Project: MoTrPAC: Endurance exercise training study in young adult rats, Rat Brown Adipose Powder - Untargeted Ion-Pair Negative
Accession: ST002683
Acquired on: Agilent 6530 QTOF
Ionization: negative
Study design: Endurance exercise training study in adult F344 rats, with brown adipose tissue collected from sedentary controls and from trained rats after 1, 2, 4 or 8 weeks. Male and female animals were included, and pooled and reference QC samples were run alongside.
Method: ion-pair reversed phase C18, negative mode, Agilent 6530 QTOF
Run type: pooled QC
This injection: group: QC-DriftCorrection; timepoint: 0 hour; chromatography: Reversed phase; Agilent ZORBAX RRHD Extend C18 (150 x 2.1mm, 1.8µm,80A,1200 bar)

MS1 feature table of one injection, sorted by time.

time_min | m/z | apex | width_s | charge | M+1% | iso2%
4.71 | 442.083 | 7.7e3 | 6 | 1 | 36 | -
4.71 | 246.075 | 7.3e3 | 8 | - | - | -
4.71 | 427.119 | 5.7e3 | 6 | 1 | 21 | -
4.71 | 500.002 | 5.6e3 | 5 | - | - | -
4.71 | 404.064 | 5.4e3 | 10 | 1 | 26 | -
4.71 | 509.121 | 4.4e3 | 7 | 1 | 26 | -
4.71 | 445.091 | 3.9e3 | 6 | 1 | 41 | 49
4.71 | 372.993 | 3.4e3 | 8 | - | - | -
4.71 | 451.114 | 3.3e3 | 6 | - | - | -
4.71 | 498.020 | 3.3e3 | 10 | - | - | -
4.71 | 360.163 | 2.8e3 | 6 | - | - | -
4.71 | 524.087 | 2.7e3 | 6 | - | - | -
4.71 | 501.027 | 2.7e3 | 9 | - | - | -
4.71 | 585.008 | 2.6e3 | 7 | - | - | -
4.71 | 504.039 | 2.6e3 | 11 | 1 | 37 | 58
4.71 | 609.098 | 2.4e3 | 6 | - | - | -
4.71 | 614.178 | 2.4e3 | 6 | - | - | -
4.71 | 485.034 | 2.4e3 | 7 | - | - | -
4.71 | 550.149 | 2.4e3 | 4 | - | - | -
4.71 | 503.007 | 2.2e3 | 6 | - | - | -
4.71 | 124.008 | 2.2e3 | 18 | - | - | -
4.71 | 436.149 | 2.2e3 | 8 | - | - | -
4.71 | 552.975 | 2.2e3 | 13 | - | - | -
4.71 | 537.002 | 2.1e3 | 12 | - | - | -
4.71 | 173.102 | 2.1e3 | 9 | - | - | -
4.71 | 486.066 | 2.1e3 | 10 | - | - | -
4.71 | 103.921 | 2.0e3 | 8 | - | - | -
4.71 | 454.122 | 1.9e3 | 4 | - | - | -
4.71 | 115.921 | 1.8e3 | 38 | - | - | -
4.72 | 322.061 | 8.2e3 | 9 | 1 | 22 | -
4.72 | 340.034 | 4.5e3 | 9 | 1 | 27 | 51
4.72 | 422.036 | 4.2e3 | 10 | 1 | 35 | -
4.72 | 173.962 | 2.5e3 | 8 | - | - | -
4.72 | 433.135 | 2.5e3 | 6 | - | - | -
4.72 | 328.078 | 2.1e3 | 8 | - | - | -
4.72 | 562.051 | 1.8e3 | 7 | - | - | -
4.74 | 379.976 | 2.3e3 | 12 | - | - | -
4.74 | 199.851 | 1.9e3 | 64 | - | - | -
4.76 | 1122.959 | 9.0e3 | 3 | - | - | -
4.76 | 1155.976 | 8.8e3 | 3 | - | - | -
